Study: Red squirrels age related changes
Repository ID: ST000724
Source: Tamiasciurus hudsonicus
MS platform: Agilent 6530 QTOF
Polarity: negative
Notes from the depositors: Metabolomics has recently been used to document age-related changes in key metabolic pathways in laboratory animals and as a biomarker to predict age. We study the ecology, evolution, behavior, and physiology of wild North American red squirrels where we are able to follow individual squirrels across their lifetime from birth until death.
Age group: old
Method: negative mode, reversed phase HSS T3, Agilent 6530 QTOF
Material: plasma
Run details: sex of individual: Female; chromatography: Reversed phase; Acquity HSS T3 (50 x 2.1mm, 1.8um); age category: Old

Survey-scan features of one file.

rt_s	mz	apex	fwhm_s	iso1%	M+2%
1394	699.466	1.9e3	5	-	-
1394	667.462	1.7e3	4	-	-
1394	661.435	1.4e3	5	43	-
1394	593.478	1.3e3	3	-	-
1394	343.224	1.3e3	2	-	-
1394	895.765	1.3e3	3	-	-
1395	398.214	4.6e3	4	-	-
1395	607.389	2.5e3	3	38	-
1395	597.362	2.0e3	3	-	-
1395	931.755	1.8e3	4	-	-
1395	659.447	1.3e3	5	-	-
1395	403.174	1.2e3	5	-	-
1395	815.524	3.1e3	6	-	-
1395	822.524	2.8e3	7	-	-
1395	305.179	1.7e3	3	-	-
1396	431.195	5.6e3	6	21	-
1396	457.220	7.0e3	10	-	-
1396	840.538	5.4e3	20	52	-
1396	970.538	1.9e3	9	43	-
1397	808.528	5.1e3	4	49	50
1397	442.237	1.6e3	6	-	-
1397	894.567	3.4e3	10	49	-
1397	325.311	1.2e3	5	-	-
1398	954.552	1.6e3	4	66	-
1398	812.526	1.2e3	7	-	-
1398	772.513	5.3e3	5	56	-
1398	720.500	1.6e3	4	-	-
1399	624.426	6.6e3	4	32	-
1399	438.209	5.8e3	4	43	15
1399	882.549	4.8e3	8	-	-
1399	496.214	3.0e3	3	42	-
1399	721.496	2.2e3	3	49	53
1399	746.517	2.1e3	3	69	-
1399	536.372	1.9e3	4	43	-
1399	359.296	1.7e3	4	-	-
1399	613.220	1.2e3	3	-	-
1399	409.206	2.7e3	3	-	-
1399	311.291	1.9e3	3	-	-
1399	946.551	1.8e3	3	-	-
1399	428.185	1.7e3	4	-	-
1399	447.347	1.4e3	4	-	-
1399	424.228	1.4e3	3	-	-
1400	695.506	5.8e3	5	52	-
1400	798.528	5.0e3	17	50	-
1400	774.528	4.4e3	6	56	-
1400	685.480	3.7e3	5	48	50
1400	866.553	3.1e3	9	57	-
1400	830.535	2.2e3	7	-	-
1400	890.560	2.0e3	10	-	-
1400	801.544	1.5e3	8	-	-
1400	931.564	2.7e3	7	-	-
1400	756.518	2.3e3	5	60	51
1400	892.561	2.2e3	17	61	-
1401	693.493	2.9e3	14	-	-
1401	912.565	2.8e3	7	60	40
1401	920.566	2.7e3	12	39	30
1402	683.459	1.8e3	24	-	-
1402	467.331	1.7e3	4	32	-
1402	689.465	1.5e3	12	-	-
1402	650.441	1.5e3	3	48	-
1402	904.582	2.9e3	17	58	-
1402	952.541	2.0e3	9	-	-
1402	946.532	1.5e3	5	60	-
1403	990.525	1.3e3	10	50	-
1403	470.227	3.0e3	4	-	-
1403	838.542	2.0e3	6	53	-
1403	165.894	1.3e3	5	-	-
1404	996.541	2.3e3	15	68	-
1404	916.554	2.2e3	7	74	-
1404	837.562	1.6e3	6	-	-
1404	173.958	5.0e3	21	-	-
1405	691.480	6.5e3	7	42	-
1405	806.515	4.2e3	8	51	50
1405	681.450	3.4e3	8	47	-
1405	776.543	1.3e3	9	54	-
1406	832.555	4.4e3	2	-	-
1406	711.505	2.8e3	6	60	-
1406	953.544	1.8e3	17	-	-
1406	822.544	1.3e3	9	-	-
1406	870.582	3.5e3	7	-	-
1406	820.564	2.4e3	6	-	-
1407	297.279	4.0e3	3	20	-
1407	876.560	3.1e3	10	-	-
1407	912.578	2.2e3	5	-	-
1407	136.893	1.7e3	13	-	-
1407	471.234	1.5e3	3	-	-
1407	335.296	1.4e3	3	-	-
1407	701.477	1.2e3	9	-	-
1407	954.564	3.2e3	10	-	-
1407	894.573	1.5e3	7	-	-
1407	433.235	1.4e3	32	-	-
1407	569.342	1.3e3	15	-	-
1407	675.480	1.2e3	5	51	-
1408	910.558	3.6e3	8	57	-
1408	872.569	3.4e3	7	51	77
1408	821.560	1.3e3	10	-	-
1408	888.590	5.8e3	11	54	28
1408	833.539	1.7e3	5	-	-
1408	165.896	1.4e3	9	-	-
1408	908.556	1.3e3	4	-	-
1409	848.538	2.6e3	3	-	-
1409	553.424	1.5e3	8	-	-
1409	843.559	6.8e3	9	-	-
1409	926.541	3.7e3	5	-	-
1409	462.372	2.8e3	3	-	-
1409	994.528	1.5e3	5	49	-
1410	423.228	2.6e3	27	-	-
1410	638.439	1.8e3	4	47	-
1411	716.489	2.3e3	4	-	-
1411	814.545	1.4e3	4	-	-
1411	830.560	2.1e3	9	-	-
1412	717.494	1.8e3	7	47	-
1412	785.545	1.7e3	3	46	-
1412	136.890	1.7e3	5	-	-
1412	461.363	1.6e3	5	-	-
1412	159.947	2.1e3	44	17	-
1413	998.556	4.5e3	6	-	-
1413	697.525	4.3e3	5	47	17
1413	988.526	1.8e3	10	56	73
1413	920.543	3.6e3	6	54	58
1413	687.493	2.0e3	8	50	-
1413	948.531	1.7e3	5	62	39
1413	449.314	1.4e3	11	-	-
1414	992.538	2.0e3	5	57	-
1414	115.956	1.4e3	24	-	-
1414	607.389	5.2e3	3	39	13
1414	597.358	2.2e3	3	34	48
1415	683.463	3.8e3	13	-	-
1415	685.471	2.4e3	11	41	-
1416	758.536	6.5e3	5	46	-
1416	836.557	7.3e3	4	49	49
1416	982.560	2.3e3	5	57	-
1416	904.552	2.0e3	5	48	-
1416	462.370	1.7e3	3	-	-
1416	757.521	1.3e3	9	-	-
1417	461.364	2.1e3	4	-	-
1417	226.978	1.3e3	27	-	-
1417	778.568	4.2e3	3	48	-
1417	732.563	2.4e3	4	47	-
1417	768.538	2.0e3	3	52	75
1417	497.338	1.9e3	4	37	37
1417	682.397	1.5e3	10	-	-
1418	555.442	3.5e3	11	-	-
1418	798.533	3.1e3	5	47	-
1418	910.573	3.1e3	6	61	-
1418	879.561	1.8e3	6	-	-
1418	102.944	1.4e3	10	-	-
1418	894.573	1.3e3	12	-	-
1418	677.500	3.3e3	5	53	15
1418	667.472	2.5e3	5	39	36
1418	903.574	1.3e3	5	-	-
1418	813.657	1.3e3	4	78	58
1419	876.558	6.6e3	3	53	-
1419	818.556	4.6e3	6	53	-
1419	944.546	2.3e3	5	50	64
1419	577.420	1.9e3	4	38	-
1419	938.574	2.1e3	7	51	-
1419	816.540	1.7e3	6	48	-
1419	556.446	1.4e3	12	-	-
1420	440.223	4.1e3	4	-	-
1420	918.562	2.3e3	7	67	46
1420	470.264	1.9e3	4	-	-
1420	441.235	1.6e3	4	-	-
1420	411.222	1.6e3	4	-	-
1420	379.282	4.8e3	4	24	-
1420	459.227	4.1e3	3	29	51
1420	750.549	4.0e3	3	53	-
1420	629.242	2.7e3	3	49	-
1420	615.238	1.8e3	4	-	-
1420	474.221	1.8e3	4	-	-
1420	430.195	1.7e3	4	-	-
1420	787.526	1.7e3	4	57	29
1420	684.465	1.7e3	11	-	-
1420	489.216	1.3e3	28	-	-
1421	498.231	4.1e3	4	-	-
1421	840.541	2.4e3	4	59	-
1421	709.499	1.9e3	4	-	-
1421	749.543	1.4e3	4	-	-
1421	877.589	2.6e3	6	-	-
1422	148.933	1.3e3	4	-	-
1422	615.490	1.9e3	5	37	-
1422	567.352	1.5e3	3	-	-
1423	652.456	5.8e3	4	45	11
1423	956.584	3.2e3	7	60	33
1424	842.555	7.2e3	5	51	-
1424	878.566	3.8e3	11	54	41
1424	762.568	5.3e3	2	-	-
1424	337.312	5.1e3	4	25	-
1424	872.601	4.7e3	8	52	-
1424	876.589	4.6e3	4	-	-
1424	523.364	2.4e3	3	32	-
1424	669.494	2.3e3	5	45	-
1424	752.543	2.1e3	4	63	63
1424	428.188	1.5e3	15	-	-
1424	944.576	1.4e3	3	-	-
1425	510.267	3.6e3	4	43	-
1425	742.539	1.9e3	5	57	-
1425	659.464	1.3e3	4	-	-
1425	557.458	6.3e3	5	33	12
1425	772.549	5.9e3	4	49	-
1425	684.412	2.3e3	9	-	-
1425	583.352	1.3e3	27	-	-
1425	718.502	1.2e3	4	-	-
1426	813.536	4.7e3	4	45	-
1426	596.294	2.1e3	22	-	-
1426	764.530	1.6e3	3	-	-
1426	881.534	1.5e3	4	60	-
1426	866.561	1.5e3	11	61	-
1426	735.522	3.6e3	5	56	56
1426	858.540	2.2e3	15	-	-
1426	936.559	1.4e3	6	56	-
1427	868.571	6.6e3	5	47	-
1427	822.541	5.2e3	4	55	26
1427	653.389	1.9e3	3	-	-
1427	782.535	1.8e3	5	54	-
1427	655.387	1.2e3	3	39	-
1427	912.565	7.2e3	9	51	-
1427	834.544	6.2e3	10	51	-
1427	980.550	2.8e3	9	50	28
1427	902.542	2.2e3	9	47	-
1427	956.975	1.3e3	116	-	-
1428	818.555	2.6e3	5	56	-
1428	487.306	1.5e3	68	-	-
1428	906.611	1.2e3	3	-	-
1428	916.582	1.2e3	6	-	-
1429	760.553	6.1e3	5	50	-
1429	765.577	6.0e3	3	56	16
1429	848.599	3.8e3	5	56	24
1429	611.410	2.5e3	4	39	41
1429	833.565	1.8e3	3	-	-
1429	619.289	6.0e3	20	38	9
1429	621.438	5.2e3	3	42	14
1429	136.893	2.2e3	29	-	-
1429	750.533	1.9e3	3	66	49
1429	665.455	1.4e3	6	43	-
1430	595.289	7.1e3	19	-	-
1430	685.480	6.3e3	5	47	49
1430	207.924	1.7e3	18	-	-
1430	481.330	1.4e3	16	37	42
1430	255.233	1.3e3	15	-	-
1431	900.584	1.2e3	10	-	-
1431	866.522	3.8e3	5	57	-
1431	791.512	1.8e3	3	-	-
1431	874.603	1.4e3	8	-	-
1431	832.589	1.4e3	2	-	-
1432	954.567	6.3e3	5	55	-
1432	801.539	4.6e3	4	52	17
1432	876.557	3.8e3	4	54	54
1432	788.505	2.9e3	5	58	53
1432	944.541	1.5e3	6	59	62
1432	723.523	4.1e3	3	49	45
1432	763.558	2.4e3	4	62	-
1432	869.543	2.0e3	5	-	-
1432	784.552	1.3e3	3	-	-
1433	134.892	3.5e3	14	-	-
1434	164.925	1.5e3	27	-	-
1434	115.921	1.5e3	8	-	-
1434	352.919	1.3e3	10	-	-
1434	165.895	2.3e3	18	-	-
1434	98.939	1.6e3	8	-	-
1434	606.484	1.5e3	3	-	-
1435	119.908	4.8e3	7	-	-
1435	669.487	4.3e3	4	51	51
1435	132.868	2.8e3	31	-	-
1435	128.949	2.2e3	7	-	-
1435	102.948	1.9e3	16	-	-
1435	784.547	1.5e3	5	-	-
1435	771.562	1.4e3	5	-	-
1435	163.898	6.1e3	23	-	-
1435	248.961	5.1e3	12	-	-
1435	679.516	4.0e3	4	46	-
1435	860.560	2.5e3	6	-	-
1435	145.927	1.9e3	45	-	-
1435	316.945	1.8e3	4	-	-
1435	121.905	1.6e3	18	-	-
1435	939.576	1.4e3	6	60	-
1435	661.438	1.4e3	19	-	-
1435	118.925	1.3e3	13	-	-
1436	871.591	5.1e3	5	47	-
1436	351.188	2.6e3	3	-	-
1436	242.943	2.2e3	7	-	-
1436	207.836	1.6e3	5	-	-
1436	180.972	2.7e3	15	-	-
1436	110.976	2.1e3	6	-	-
1436	863.564	2.1e3	7	-	-
1436	201.889	1.5e3	6	-	-
1436	858.556	1.5e3	8	56	-
1436	768.554	1.3e3	5	63	-
1436	203.885	1.2e3	7	-	-
1437	890.611	2.6e3	3	-	-
1437	838.523	2.4e3	4	55	51
1437	916.538	2.1e3	5	75	-
1437	205.840	1.7e3	5	-	-
1437	766.525	1.7e3	4	49	-
1437	211.918	1.2e3	6	-	-
1437	173.926	7.2e3	24	-	-
1437	734.538	6.1e3	3	51	-
1437	565.371	3.7e3	3	44	51
1437	764.515	2.9e3	5	49	-
1437	842.525	2.8e3	4	50	-
1437	376.927	1.9e3	15	-	-
1437	386.238	1.4e3	6	30	-
1437	148.928	1.3e3	15	-	-
1438	129.936	6.0e3	24	-	-
1438	134.864	3.1e3	40	-	-
1438	348.947	3.0e3	20	-	-
1438	362.946	5.8e3	23	35	17
1438	174.956	5.0e3	69	-	-
1438	786.541	4.8e3	4	52	-
1438	203.972	3.0e3	43	19	-
1438	146.924	2.8e3	57	-	-
1438	115.955	1.4e3	10	-	-
1438	215.958	1.3e3	8	-	-
1439	910.510	1.4e3	3	56	-
1439	159.978	1.3e3	9	-	-
1439	960.521	5.6e3	6	53	22
1439	955.511	1.4e3	4	38	-
1440	882.505	4.3e3	5	53	49
1440	218.954	3.4e3	9	-	-
1440	950.494	2.4e3	5	53	36
1440	954.510	2.1e3	6	53	25
1441	173.958	6.2e3	8	-	-
1442	231.931	3.7e3	9	-	-
1442	219.953	1.4e3	4	-	-
1442	316.916	1.4e3	5	-	-
1442	428.186	1.3e3	7	-	-
1442	846.587	4.1e3	6	51	-
1443	936.519	3.6e3	4	56	-
1443	926.495	1.2e3	4	60	50
1443	858.515	3.2e3	4	49	-
1443	870.568	3.1e3	4	-	-
1443	930.510	1.4e3	5	85	47
1443	171.949	1.2e3	2	-	-
1445	697.524	2.3e3	4	33	-
1445	836.547	1.3e3	6	61	-
1445	459.348	6.2e3	3	30	-
1445	681.531	2.4e3	4	38	-
1445	742.540	2.4e3	4	41	-
1445	580.494	1.7e3	3	45	-
1445	501.453	1.4e3	3	-	-
1445	518.290	1.2e3	13	-	-
1446	720.517	4.6e3	4	53	19
1446	687.541	2.3e3	4	44	-
1446	766.539	2.0e3	4	53	33
1446	807.529	1.9e3	6	60	28
1446	773.540	1.7e3	6	-	-
1446	820.563	1.4e3	6	72	101
1446	833.517	3.2e3	6	55	-
1447	653.582	4.4e3	3	57	10
1447	877.529	2.6e3	5	55	28
1447	883.541	5.7e3	6	44	-
1447	805.529	3.9e3	6	57	-
1447	868.550	3.4e3	4	56	-
1447	643.555	2.3e3	4	42	53
1447	677.499	1.7e3	10	53	-
1447	893.543	1.3e3	4	-	-
1448	874.558	4.2e3	5	56	22
1448	873.521	1.7e3	6	-	-
1448	951.528	1.5e3	7	60	-
1448	945.512	1.3e3	7	50	30
1448	102.950	1.4e3	16	-	-
1449	119.909	2.5e3	3	-	-
1449	812.547	7.2e3	3	51	-
1449	163.898	3.0e3	4	-	-
1449	590.491	2.4e3	3	37	37
1449	203.971	2.3e3	5	23	-
1449	784.548	1.8e3	4	39	-
1449	880.533	1.6e3	3	54	-
1450	840.534	7.1e3	3	55	49
1450	600.521	5.6e3	4	42	-
1450	362.946	3.6e3	5	37	-
1450	986.535	3.2e3	3	53	22
1450	908.521	2.2e3	3	59	-
1450	980.519	1.2e3	3	-	-
1450	376.927	1.3e3	5	-	-
1451	778.522	1.8e3	4	-	-
1451	856.533	1.8e3	3	-	-
1451	595.377	1.2e3	6	-	-
1451	491.360	6.1e3	16	42	-
1451	512.281	4.5e3	4	39	11
1451	598.508	1.8e3	3	41	-
1452	459.348	2.9e3	5	-	-
1452	762.513	4.4e3	4	55	-
1452	781.586	2.9e3	3	51	57
1452	568.498	2.3e3	4	41	-
1452	793.518	2.1e3	4	43	-
1452	452.278	1.5e3	19	35	31
1453	487.261	5.5e3	3	-	-
1453	982.748	3.0e3	4	59	24
1453	489.258	2.3e3	2	26	-
1453	385.333	1.6e3	3	29	-
1453	559.472	1.6e3	3	40	-
1453	712.494	7.0e3	3	48	12
1454	134.866	2.3e3	13	-	-
1454	741.528	1.5e3	6	-	-
1455	722.667	3.9e3	13	58	-
1455	870.557	2.0e3	8	-	-
1455	763.548	1.4e3	3	-	-
1456	936.523	2.4e3	6	56	25
1456	859.516	1.5e3	5	67	-
